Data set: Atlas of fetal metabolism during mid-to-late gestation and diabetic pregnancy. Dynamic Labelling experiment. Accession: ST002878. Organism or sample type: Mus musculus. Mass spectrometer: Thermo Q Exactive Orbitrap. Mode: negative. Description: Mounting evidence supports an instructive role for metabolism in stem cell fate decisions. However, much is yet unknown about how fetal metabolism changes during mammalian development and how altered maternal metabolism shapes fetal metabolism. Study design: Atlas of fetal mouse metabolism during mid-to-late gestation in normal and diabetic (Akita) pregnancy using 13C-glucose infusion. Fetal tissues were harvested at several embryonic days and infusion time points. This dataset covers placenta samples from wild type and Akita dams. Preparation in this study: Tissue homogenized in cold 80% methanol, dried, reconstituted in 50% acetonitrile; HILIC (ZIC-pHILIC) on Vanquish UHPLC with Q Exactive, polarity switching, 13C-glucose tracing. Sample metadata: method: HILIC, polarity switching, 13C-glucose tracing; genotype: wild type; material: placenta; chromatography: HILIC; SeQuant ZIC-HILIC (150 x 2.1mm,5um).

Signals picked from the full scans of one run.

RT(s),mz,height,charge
471,329.029,3.9e4,-
471,178.016,2.5e4,-
471,215.066,2.5e4,-
471,108.044,1.9e4,-
474,247.093,2.3e5,-
474,390.980,9.3e4,-
474,123.901,5.9e4,-
474,401.056,5.0e4,-
474,130.997,3.8e4,-
477,294.082,1.9e5,-
477,213.016,1.5e5,-
477,116.045,9.0e4,-
477,372.969,8.7e4,-
477,294.992,8.0e4,-
477,140.010,5.3e4,-
477,132.866,3.1e4,-
477,72.008,2.7e4,-
480,71.012,1.8e5,-
480,369.067,1.4e5,-
480,174.031,1.2e5,-
480,133.026,1.1e5,-
480,409.042,9.0e4,-
480,323.109,8.4e4,-
480,391.032,6.9e4,-
480,283.104,6.7e4,-
480,439.065,6.5e4,-
480,135.039,6.4e4,-
480,304.078,6.3e4,-
480,195.005,5.6e4,-
480,410.097,5.2e4,-
480,303.023,5.0e4,-
480,173.092,2.8e4,-
480,374.085,2.5e4,-
480,242.043,2.4e4,-
480,128.070,2.1e4,-
480,180.065,1.8e4,-
484,99.007,2.2e5,-
484,315.095,1.9e5,-
484,203.048,1.6e5,-
484,260.023,1.5e5,-
484,201.050,1.5e5,-
484,125.071,1.5e5,-
484,329.111,1.4e5,-
484,229.028,1.2e5,-
484,157.060,1.1e5,-
484,250.049,9.8e4,-
484,142.050,9.3e4,-
484,137.034,9.2e4,-
484,175.036,8.1e4,-
484,382.099,7.6e4,-
484,423.029,7.0e4,-
484,323.046,6.5e4,-
484,657.210,5.9e4,-
484,317.038,5.5e4,-
484,185.055,4.8e4,-
484,269.021,3.8e4,-
484,244.022,3.4e4,-
484,217.015,3.4e4,-
484,160.006,3.2e4,-
484,281.248,2.9e4,-
484,176.935,2.6e4,-
484,221.154,2.3e4,-
484,123.055,2.1e4,-
487,294.050,2.2e5,-
487,304.114,1.3e5,-
487,615.152,1.1e5,-
487,266.004,1.1e5,-
487,316.114,6.6e4,-
487,351.093,6.1e4,-
487,301.965,5.5e4,-
487,526.151,4.8e4,-
487,216.134,3.4e4,-
487,348.038,3.2e4,-
487,263.077,3.2e4,-
487,234.061,3.1e4,-
487,251.078,3.1e4,-
487,277.056,2.8e4,-
487,154.026,2.2e4,-
487,84.008,1.9e4,-
487,171.076,1.6e4,-
490,221.066,1.9e5,-
490,168.042,1.6e5,-
490,217.082,1.1e5,-
490,95.960,8.6e4,-
490,280.035,5.9e4,-
490,428.055,5.7e4,-
490,148.042,4.1e4,-
490,162.039,3.0e4,-
490,96.965,2.6e4,-
490,228.063,2.2e4,-
493,150.993,1.4e5,-
493,308.098,1.4e5,-
493,152.010,1.4e5,-
493,162.022,8.3e4,-
493,480.182,7.7e4,-
493,192.989,7.2e4,-
493,532.132,6.1e4,-
493,343.116,5.2e4,-
493,354.993,4.8e4,-
493,206.012,4.3e4,-
493,306.049,3.3e4,-
493,243.048,3.3e4,-
493,226.047,3.2e4,-
493,144.029,3.1e4,-
493,100.021,2.1e4,-
496,337.077,1.8e5,-
496,174.015,1.2e5,-
496,115.049,1.1e5,-
496,345.036,1.1e5,1
496,329.059,9.5e4,-
496,146.027,7.1e4,-
496,352.996,7.1e4,-
496,354.071,6.6e4,-
496,169.985,6.3e4,-
496,84.044,6.1e4,-
496,194.003,4.9e4,-
496,192.013,4.7e4,-
496,513.121,4.5e4,-
496,236.003,3.7e4,-
496,249.984,3.7e4,-
496,193.027,3.7e4,-
496,86.023,3.3e4,-
496,284.038,3.3e4,-
496,196.022,3.2e4,-
496,356.991,2.8e4,-
496,489.142,2.4e4,-
496,269.248,1.6e4,-
496,313.981,1.6e4,-
499,132.035,9.1e4,-
499,559.066,5.9e4,-
499,268.085,4.1e4,-
499,659.112,4.0e4,-
499,348.140,3.2e4,-
502,211.000,2.0e5,-
502,357.103,1.4e5,1
502,122.023,1.3e5,-
502,670.164,1.2e5,-
502,416.025,1.1e5,-
502,203.066,9.6e4,-
502,426.160,8.2e4,-
502,166.013,8.2e4,-
502,295.019,6.6e4,-
502,192.990,5.6e4,-
502,243.098,4.2e4,-
502,157.013,3.4e4,-
502,530.104,3.3e4,-
502,415.144,2.6e4,-
502,256.093,2.5e4,-
502,114.935,1.8e4,-
505,509.080,1.4e5,-
505,337.054,9.0e4,-
505,198.953,7.9e4,-
505,313.003,7.7e4,-
505,345.010,6.3e4,-
505,258.920,5.5e4,-
505,198.053,4.5e4,-
505,445.050,4.0e4,-
505,211.999,3.2e4,-
505,525.143,2.9e4,-
505,240.062,2.6e4,-
505,648.197,2.4e4,-
505,323.097,2.4e4,-
505,304.034,2.1e4,-
505,116.958,1.7e4,-
509,328.980,1.8e5,-
509,362.030,1.5e5,-
509,103.039,1.3e5,-
509,251.003,1.3e5,-
509,363.033,1.1e5,-
509,248.983,9.5e4,-
509,212.961,7.7e4,-
509,401.004,7.2e4,-
509,381.042,6.5e4,-
509,343.019,5.5e4,-
509,515.053,5.1e4,-
509,127.039,5.0e4,-
509,327.984,4.7e4,-
509,914.127,4.0e4,-
509,279.035,3.8e4,-
509,326.960,3.5e4,-
509,250.007,3.5e4,-
509,96.983,2.5e4,-
509,631.070,2.5e4,-
509,182.012,2.2e4,-
509,78.965,2.1e4,-
509,312.007,1.9e4,-
509,315.040,1.8e4,-
512,346.055,2.3e5,1
512,698.134,1.8e5,-
512,120.979,1.8e5,-
512,637.056,1.4e5,1
512,73.028,1.3e5,-
512,361.017,1.1e5,-
512,313.043,9.4e4,-
512,659.038,9.3e4,-
512,302.995,8.7e4,-
512,663.046,8.6e4,-
512,246.967,8.2e4,-
512,171.999,8.1e4,-
512,288.005,7.8e4,-
